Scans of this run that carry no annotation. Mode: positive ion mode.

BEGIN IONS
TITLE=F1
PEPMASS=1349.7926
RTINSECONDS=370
299.2544 24
300.2570 5
422.2603 14
423.2636 3
440.2713 100
441.2741 20
442.2755 3
END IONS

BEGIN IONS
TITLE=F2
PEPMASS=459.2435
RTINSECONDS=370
120.9647 6
154.9393 4
192.9574 3
195.0005 12
252.9162 4
285.2384 15
286.2396 6
290.9293 4
299.2533 52
308.9420 5
339.2463 6
401.2015 12
417.1640 4
419.2100 100
420.2136 6
435.1724 7
436.1812 3
453.1853 7
END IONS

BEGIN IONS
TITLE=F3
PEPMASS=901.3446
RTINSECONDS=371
281.0937 10
299.1021 3
299.2500 3
367.1281 11
385.1364 4
419.2093 5
453.1648 12
462.2488 10
471.1729 9
539.1978 10
540.1993 3
557.2070 7
625.2302 8
643.2412 6
711.2681 4
729.2731 5
797.3011 4
901.3463 100
END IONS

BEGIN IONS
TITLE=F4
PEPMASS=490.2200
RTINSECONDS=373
95.0797 4
136.9240 4
154.9348 4
176.9834 46
194.9941 99
228.9679 5
246.9763 5
269.0259 12
270.9175 5
290.9201 5
299.2432 100
300.2466 13
308.9293 11
364.9532 9
401.1848 17
419.1965 11
453.1704 4
475.2186 10
END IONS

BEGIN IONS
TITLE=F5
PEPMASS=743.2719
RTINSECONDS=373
195.0534 13
281.0851 14
295.1002 15
299.0942 9
299.2424 12
367.1172 11
381.1330 14
385.1298 13
417.1508 6
453.1510 8
463.1727 10
467.1632 21
471.1587 17
553.1976 9
557.1931 12
639.2264 11
643.2245 5
743.2712 100
END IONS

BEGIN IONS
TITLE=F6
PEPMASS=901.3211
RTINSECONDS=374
281.0876 10
281.1565 24
296.1866 7
299.2430 11
300.2488 6
367.1172 18
419.1983 7
426.2404 8
433.2821 29
453.1513 11
454.1479 7
462.2373 12
472.1689 6
539.1791 10
557.1926 11
625.2232 8
643.2183 13
901.3231 100
END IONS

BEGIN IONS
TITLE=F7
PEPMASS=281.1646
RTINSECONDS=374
111.1130 10
118.9182 21
123.9884 9
136.9273 100
146.9707 11
154.9375 68
170.9088 35
172.9471 31
188.9209 32
192.9498 34
196.0542 9
196.9238 11
210.9632 39
211.1002 13
214.9332 18
226.9349 13
228.9752 22
244.9468 18
END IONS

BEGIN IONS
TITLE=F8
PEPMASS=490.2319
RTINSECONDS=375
95.0827 6
109.0979 4
136.9273 4
176.9881 48
194.9987 86
210.9627 4
228.9739 7
269.0332 14
290.9269 5
299.2508 100
300.2538 11
308.9370 8
339.2391 4
364.9608 10
401.1946 15
419.2039 9
453.1808 4
475.2303 8
END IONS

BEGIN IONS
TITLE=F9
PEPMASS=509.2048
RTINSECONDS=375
136.9274 51
154.9369 44
179.0350 19
192.9514 37
210.9612 18
228.9720 59
242.2395 34
299.2483 16
323.0668 30
360.0859 21
417.1619 38
426.1671 17
435.1696 100
436.1747 20
453.1821 69
454.1809 24
463.1885 15
509.2038 38
END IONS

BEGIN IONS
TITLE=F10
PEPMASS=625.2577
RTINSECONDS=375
98.9803 3
155.0067 13
234.9701 4
299.2501 68
300.2543 18
331.9469 3
367.1254 3
393.9588 7
413.9644 3
415.9641 5
455.9772 3
475.9802 5
477.9763 7
539.9893 18
540.9921 5
557.9973 7
622.0128 100
623.0140 47
END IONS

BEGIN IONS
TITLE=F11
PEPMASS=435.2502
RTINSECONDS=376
150.0911 5
155.0122 3
193.0898 3
194.0784 8
211.1061 6
299.2591 6
308.2932 10
433.3030 100
END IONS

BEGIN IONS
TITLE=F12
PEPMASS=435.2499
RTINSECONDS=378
97.1093 5
98.0242 5
111.1201 5
136.9304 9
136.9971 8
138.0493 5
151.1531 5
154.9461 6
166.0835 5
193.0898 9
194.0770 17
201.9754 6
229.9779 7
299.2583 21
308.2952 19
389.2220 5
417.1693 7
433.3025 100
END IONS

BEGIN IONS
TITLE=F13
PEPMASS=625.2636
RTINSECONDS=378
98.9825 5
155.0106 15
229.0450 8
281.1010 6
299.2581 84
300.2613 20
351.9634 6
367.1359 8
393.9711 6
415.9751 5
453.1706 7
475.9912 7
477.9881 8
540.0056 19
541.0092 7
558.0137 7
622.0282 100
623.0316 46
END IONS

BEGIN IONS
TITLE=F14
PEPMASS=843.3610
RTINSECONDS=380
195.0642 8
281.1000 8
295.1108 6
313.1281 6
381.1505 13
413.1785 5
421.3047 6
446.3062 5
453.1747 5
467.1899 14
485.1979 9
499.2207 7
553.2262 9
567.2445 6
585.2549 7
739.3295 6
757.3259 6
843.3596 100
END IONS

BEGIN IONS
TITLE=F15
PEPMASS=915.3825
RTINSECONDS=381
281.1002 5
299.2585 5
300.2629 3
367.1360 4
381.1519 4
385.1430 4
453.1721 4
467.1888 6
471.1842 5
553.2253 5
554.2250 3
557.2217 3
571.2386 5
625.2410 4
639.2617 5
657.2725 3
811.3280 3
915.3831 100
END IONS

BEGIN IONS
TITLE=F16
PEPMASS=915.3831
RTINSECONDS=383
297.2036 7
299.2577 8
300.2600 4
367.1366 7
368.1349 4
440.2768 5
441.2804 4
453.1745 7
467.1904 6
471.1873 5
485.1990 5
539.2115 4
553.2273 4
639.2598 5
644.0101 4
657.2726 4
725.2946 8
915.3815 100
END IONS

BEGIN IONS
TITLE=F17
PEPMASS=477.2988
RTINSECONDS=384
95.0845 8
115.0211 11
133.0316 18
150.0590 21
155.0098 13
176.9937 10
177.0331 19
179.0378 31
195.0038 29
242.2479 100
243.2514 22
285.2440 17
294.2451 7
313.2735 19
374.2756 7
384.2542 7
433.2311 43
434.2362 14
END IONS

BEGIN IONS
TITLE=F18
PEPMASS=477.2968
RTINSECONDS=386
120.9665 8
133.0312 18
150.0596 8
162.0192 7
176.9897 15
179.0377 13
195.0034 43
242.2475 52
243.2539 7
285.2424 28
313.2735 47
314.2752 13
353.2665 7
374.2720 6
415.2213 13
433.2325 100
434.2344 40
435.2343 7
END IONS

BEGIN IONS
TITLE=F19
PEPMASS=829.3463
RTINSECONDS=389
120.0784 6
209.0754 7
281.1024 17
295.1126 7
367.1384 10
381.1541 7
385.1484 10
423.1944 6
467.1884 21
471.1797 9
493.2473 7
494.2600 6
553.2261 11
557.2202 12
639.2601 9
640.2665 7
725.2939 9
829.3422 100
END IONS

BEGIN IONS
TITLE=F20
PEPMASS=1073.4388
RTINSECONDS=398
120.0783 4
195.0029 4
281.0972 5
364.9599 5
367.1331 9
368.1370 5
435.3174 7
440.2741 7
453.1708 13
539.2072 16
625.2459 10
643.2599 5
711.2732 8
712.2785 5
729.2799 7
797.3113 5
815.3218 5
1073.4406 100
END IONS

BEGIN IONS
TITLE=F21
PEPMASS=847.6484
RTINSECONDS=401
198.9779 5
281.0977 4
296.1158 4
299.2586 4
395.1629 4
407.2835 4
433.2450 5
435.3183 100
436.3209 31
437.3245 7
465.2957 5
466.2953 4
467.1777 4
553.2211 6
654.2928 4
843.3677 6
844.3640 16
845.3599 7
END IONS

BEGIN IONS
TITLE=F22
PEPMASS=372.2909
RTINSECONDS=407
81.0742 4
84.0479 38
95.0893 7
102.0588 31
109.1054 6
116.0381 3
130.0551 100
131.0593 11
137.1385 3
148.0673 62
149.0697 4
149.0740 3
253.1573 5
289.1852 10
END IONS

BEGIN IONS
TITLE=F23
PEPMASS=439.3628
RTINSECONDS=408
94.0654 5
112.0780 100
113.0816 12
126.0942 9
129.1044 17
130.0529 5
130.0895 14
154.0902 9
172.1010 29
173.1059 5
189.1283 81
190.1311 9
380.3203 6
397.3511 5
421.3478 6
436.3311 5
437.3304 4
439.3620 7
END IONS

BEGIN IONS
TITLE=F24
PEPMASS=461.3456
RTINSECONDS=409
89.0634 1
150.0927 3
151.0879 2
174.0444 2
193.1006 2
194.0832 15
195.0879 2
209.1387 2
211.1099 4
212.1107 2
298.2206 1
300.2667 2
353.0472 1
419.2260 2
442.9038 1
458.2964 1
459.3391 2
461.3454 100
END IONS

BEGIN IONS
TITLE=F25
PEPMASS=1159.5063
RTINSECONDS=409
148.0712 5
156.0707 9
179.0145 5
212.1290 5
454.3014 7
461.3624 7
515.2494 8
539.2311 7
549.5018 11
626.2669 7
643.2640 9
657.3604 6
711.3062 6
725.3115 6
969.3994 7
1084.0107 6
1084.7766 5
1159.5046 100
END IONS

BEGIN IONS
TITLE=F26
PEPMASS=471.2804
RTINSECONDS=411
95.0873 6
98.9852 12
109.1019 6
123.1196 4
155.0145 13
173.0243 9
299.2639 100
300.2669 23
301.2713 4
END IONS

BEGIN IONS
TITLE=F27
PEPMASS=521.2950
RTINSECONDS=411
123.1146 4
176.9960 44
177.9996 4
195.0079 91
195.0449 4
196.0115 6
269.0448 18
271.2665 5
327.2952 100
328.2994 23
346.9647 4
367.2877 14
429.2475 15
430.2479 8
447.2608 8
503.2891 10
519.2841 6
521.2938 85
END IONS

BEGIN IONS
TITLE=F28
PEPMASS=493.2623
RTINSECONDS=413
120.9668 13
162.0725 11
176.9959 38
178.0003 13
182.0161 11
185.0406 21
195.0079 100
197.0409 16
199.0378 12
206.0952 11
233.1899 24
241.0685 40
243.0663 11
269.0450 13
299.2642 71
300.2673 32
401.2171 12
493.2644 75
END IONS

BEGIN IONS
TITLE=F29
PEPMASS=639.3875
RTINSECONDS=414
89.0619 4
122.0647 4
123.1154 4
133.0889 7
155.0146 4
166.0939 6
177.1148 5
313.2788 18
314.2873 4
363.1830 4
407.2107 7
451.2410 4
495.2601 4
595.3558 5
610.3666 4
611.3419 4
637.3892 7
639.3847 100
END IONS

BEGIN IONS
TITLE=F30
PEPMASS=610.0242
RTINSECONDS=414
89.0577 5
102.0659 4
133.0863 6
166.0906 6
177.1126 5
188.0997 4
235.1344 3
254.1458 3
285.2437 10
335.1267 3
363.1774 3
407.2023 5
451.2287 4
495.2517 5
566.6559 5
608.0143 10
608.3472 7
610.0228 100
END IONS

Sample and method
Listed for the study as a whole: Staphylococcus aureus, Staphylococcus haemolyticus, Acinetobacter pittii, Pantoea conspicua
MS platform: maXis
Study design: Bacterial isolates from the International Space Station were extracted with 50% methanol and profiled by C18 LC-MS/MS in positive mode. The study pairs metabolomic data with metagenomes of each isolate. Runs include isolate samples, solvent and resuspension buffer blanks.
Run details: method: C18 reversed phase, positive mode, maXis Impact; material: bacterial isolate extract; extract: 50% methanol
Project: Metabolome vs Metagenome Project
Tags: Bacteria, ISS
